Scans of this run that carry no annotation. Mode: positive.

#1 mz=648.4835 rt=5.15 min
159.0810:3 227.1337:5 603.4031:3 648.4857:100

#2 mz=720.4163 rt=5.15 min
100.1103:45 100.1182:11 219.1726:59 220.1732:37 277.2252:10 509.1743:14 621.3080:100 621.3524:12 621.3728:8 703.4409:25

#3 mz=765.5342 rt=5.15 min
133.0883:5 143.1494:6 184.0661:3 575.5148:6 576.5040:100 748.4908:7 748.5286:23

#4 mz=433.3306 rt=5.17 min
57.0747:6 71.0882:11 127.1520:1 141.1609:3 149.0218:27 275.1614:15 289.1739:10 433.3260:100

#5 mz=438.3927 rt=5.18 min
100.1092:7 100.1152:21 438.3957:100

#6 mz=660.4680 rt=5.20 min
175.1026:6 209.1181:7 223.0967:4 291.2339:2 660.4694:100

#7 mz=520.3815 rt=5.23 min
88.1149:29 137.1299:5 152.0419:10 369.3488:100 369.3659:34 503.2984:9 520.3751:99

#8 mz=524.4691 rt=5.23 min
100.1115:15 121.0634:41 144.0595:4 159.0200:38 159.0790:49 160.0815:19 277.2208:12 524.4612:100

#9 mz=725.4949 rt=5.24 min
89.0607:1 165.0916:4 184.0692:2 193.1145:1 233.1846:2 249.0905:1 277.2169:3 335.1237:2 716.9069:1 725.4907:100

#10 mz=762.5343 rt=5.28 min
121.0650:1 133.0851:1 165.0884:1 179.1142:1 203.1358:1 209.1302:1 219.1722:13 220.1765:8 259.2034:1 277.2108:2 321.2354:1 575.5163:1 576.5222:2 577.4861:1 577.5149:6 621.4999:1 633.3270:7 647.4847:1 647.5081:3 689.4053:7 689.4342:1 745.4595:4 745.4820:1 762.5364:100

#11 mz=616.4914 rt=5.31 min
57.0732:1 209.1171:1 557.1619:5 564.3646:3 599.3961:11 616.4908:100

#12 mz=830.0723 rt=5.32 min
184.0735:100 185.0781:11 769.4869:9 770.4816:13 830.0662:42

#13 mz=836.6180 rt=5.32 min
184.0731:6 575.4980:7 624.5039:3 649.5196:11 650.5184:28 651.5294:90 749.4474:18 778.5277:16 778.5572:11 819.5592:4 836.6137:100

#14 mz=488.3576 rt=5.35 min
57.0791:2 89.0565:1 121.0633:3 133.0860:2 163.1135:2 165.0949:4 233.1872:4 259.1983:2 277.2099:1 277.2223:3 359.2011:13 471.3286:39 488.3546:100

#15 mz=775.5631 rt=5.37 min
59.0660:2 100.1100:6 184.0729:13 219.1718:2 321.2379:5 383.2440:1 575.4781:5 575.5010:8 575.5250:8 603.5024:7 603.5389:10 616.1724:6 616.2000:4 653.4298:12 715.4583:4 715.4772:2 758.5273:29 775.5543:100

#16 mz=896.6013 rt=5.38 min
283.0191:33 284.0229:33 601.3339:24 614.5054:19 636.5057:59 636.5165:10 651.5396:20 653.5261:10 836.4770:23 896.5894:100

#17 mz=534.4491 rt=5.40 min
88.1138:34 89.0591:6 397.0355:4 405.2374:9 517.3641:80 534.4439:100

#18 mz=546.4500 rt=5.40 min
100.1135:52 417.2153:7 529.3350:25 546.4457:100

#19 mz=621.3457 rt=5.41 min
132.1364:2 133.0891:3 223.0508:3 225.0663:3 239.0880:3 275.0622:4 278.2172:8 279.1021:1 321.2343:1 322.2437:1 335.1759:3 335.2044:1 415.1609:1 415.1866:2 433.1618:1 453.1193:5 509.1857:12 565.2375:6 603.4077:11 604.4119:15 604.4321:1 621.3431:100

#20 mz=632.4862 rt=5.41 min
57.0737:1 211.1297:4 277.2196:9 632.4921:100

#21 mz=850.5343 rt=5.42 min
219.1713:100 522.2041:39 582.3436:82 667.4829:22 791.4664:48 832.5858:73

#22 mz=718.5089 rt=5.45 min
184.0749:6 718.5117:100

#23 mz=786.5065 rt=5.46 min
601.5220:17 645.4847:87 786.5071:100

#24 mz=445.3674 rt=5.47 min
89.0587:9 133.0875:3 139.0720:11 165.0879:8 316.1789:38 316.2045:16 341.0037:6 341.0181:17 427.3450:12 428.3105:100 428.3843:12 445.3720:77

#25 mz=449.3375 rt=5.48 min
59.0627:20 71.0836:1 149.0226:4 350.3428:4 449.3338:100

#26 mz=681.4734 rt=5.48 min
219.1762:25 241.0566:4 453.1128:6 509.1853:2 664.4873:2 681.4711:100

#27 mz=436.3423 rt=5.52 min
149.0210:4 149.0309:6 167.0267:20 391.2941:39 436.3475:100

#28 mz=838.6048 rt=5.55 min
184.0718:16 311.2486:4 577.5085:18 578.5165:98 591.6458:3 653.5062:4 653.5405:33 655.4534:4 697.4940:15 753.5096:15 753.5731:5 780.5515:100

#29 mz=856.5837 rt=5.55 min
184.0705:11 233.1806:4 277.2066:5 321.2404:4 577.5117:22 577.5367:5 578.5265:40 579.5276:100 673.5051:3 812.5197:3 839.5660:18

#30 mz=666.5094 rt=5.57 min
85.1044:7 100.1078:7 133.0826:13 135.0839:5 233.1871:3 255.1557:12 279.2295:5 280.1647:3 433.1550:12 453.1153:21 593.2634:5 621.2937:10 621.3074:34 648.4321:30 649.3312:22 649.3756:10 649.4267:95 666.5033:100

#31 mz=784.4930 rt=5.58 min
184.0746:14 203.1403:2 219.1736:61 599.4693:4 599.5034:12 604.3094:4 621.4978:4 643.4767:21 661.4658:2 741.4557:8 784.4902:100

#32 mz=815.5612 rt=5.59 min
219.1604:5 219.1765:10 233.1795:3 233.1903:2 513.2416:7 626.5143:16 626.5537:11 798.5367:23 815.5681:100

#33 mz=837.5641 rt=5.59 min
165.0861:1 277.2151:2 577.5139:33 651.5332:6 652.5336:27 664.4313:2 696.5029:13 752.5084:4 752.5287:5 776.5996:5 777.4579:3 834.9012:1 837.5560:100

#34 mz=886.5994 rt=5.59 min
100.1115:11 101.1214:4 149.0966:3 165.0901:5 255.1585:10 259.2073:4 277.2143:37 323.1785:6 365.2591:15 453.3181:8 453.3428:5 626.5255:6 826.4482:7 869.4712:100

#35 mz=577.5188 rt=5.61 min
89.0610:3 121.0656:2 133.0849:5 147.0790:2 165.0915:2 166.0972:2 177.1109:4 178.1174:3 209.1137:2 221.1416:2 233.1880:3 234.1929:4 260.2175:2 277.2165:3 278.2192:7 321.2384:2 322.2431:3 359.2061:2 447.2642:4 448.2560:8 542.3756:3 560.3894:48 575.5476:3 577.5171:100

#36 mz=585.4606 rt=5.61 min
59.0609:11 120.0232:4 219.1741:11 385.2501:16 585.4565:100

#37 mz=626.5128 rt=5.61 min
100.1144:7 100.1259:1 626.5147:100

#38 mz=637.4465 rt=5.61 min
637.3315:12 637.4429:100 637.5186:4 637.5613:4

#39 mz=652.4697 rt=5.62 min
57.0729:2 95.0917:1 102.1295:1 121.0625:1 131.0724:1 133.0862:1 165.0925:1 177.1144:1 233.1876:2 235.1149:1 261.2249:1 277.2155:3 318.6858:1 341.3015:2 389.3457:1 475.7574:2 475.7825:1 531.8221:2 587.9029:1 650.4088:1 652.4676:100

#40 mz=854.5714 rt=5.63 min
184.0727:18 577.5145:12 837.5406:2 837.5671:1 854.5655:100

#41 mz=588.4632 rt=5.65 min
100.1115:1 121.0637:4 124.0739:1 165.0882:10 209.1119:7 347.1749:4 347.1918:15 515.3688:3 571.4237:9 588.4629:100

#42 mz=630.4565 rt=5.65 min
57.0731:3 131.0665:1 133.0844:1 165.0885:2 175.0988:1 177.1151:1 177.1452:1 233.1891:2 259.1960:1 277.2139:3 509.8182:2 511.3235:2 595.4416:3 630.4566:100

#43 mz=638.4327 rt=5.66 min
88.1135:7 223.0559:6 271.2070:3 279.1186:3 335.1750:4 453.1233:12 509.1832:43 565.2519:21 621.3123:100 638.4295:35

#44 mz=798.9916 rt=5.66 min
149.0176:37 149.0227:41 184.0739:100 391.2747:60 613.5137:17 798.9999:76

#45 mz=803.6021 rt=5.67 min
203.1422:3 219.1741:100 220.1773:84 221.1804:23 730.4659:4 786.5306:31

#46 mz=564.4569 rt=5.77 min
99.0436:3 193.0174:7 253.2081:5 253.2247:32 379.2054:7 435.3199:11 547.3864:38 547.4343:12 564.4649:100

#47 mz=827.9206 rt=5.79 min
184.0722:100 185.0797:6 278.2157:7 577.5399:10 626.5274:5 628.5445:10 644.4728:37 645.4703:5 769.5693:29 802.5412:24 806.5589:83 809.5568:42 809.6014:53

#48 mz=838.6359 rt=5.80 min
184.0731:8 651.5303:15 652.5377:28 653.5407:100 780.5523:54

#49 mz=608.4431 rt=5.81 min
57.0737:2 165.0894:3 193.1274:2 233.1981:5 321.2442:4 337.1653:1 389.3552:1 608.4444:100

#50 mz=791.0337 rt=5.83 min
605.5405:3 647.4997:7 648.5070:14 649.5093:100 650.5135:14

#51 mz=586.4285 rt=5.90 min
57.0731:3 113.1322:1 121.0661:1 131.0681:1 147.0793:1 149.1015:1 165.0918:2 175.1010:1 177.1261:1 179.1055:1 191.0921:1 209.1162:1 233.1913:2 277.2162:4 303.2213:1 321.2385:1 389.3396:1 409.7332:1 465.7916:1 511.3273:1 586.4304:100

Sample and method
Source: Rattus norvegicus
This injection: strain: high capacity runner (HCR); material: isolated skeletal muscle mitochondria (gastrocnemius); treatment: 10 minutes exercise; method: positive mode
Study: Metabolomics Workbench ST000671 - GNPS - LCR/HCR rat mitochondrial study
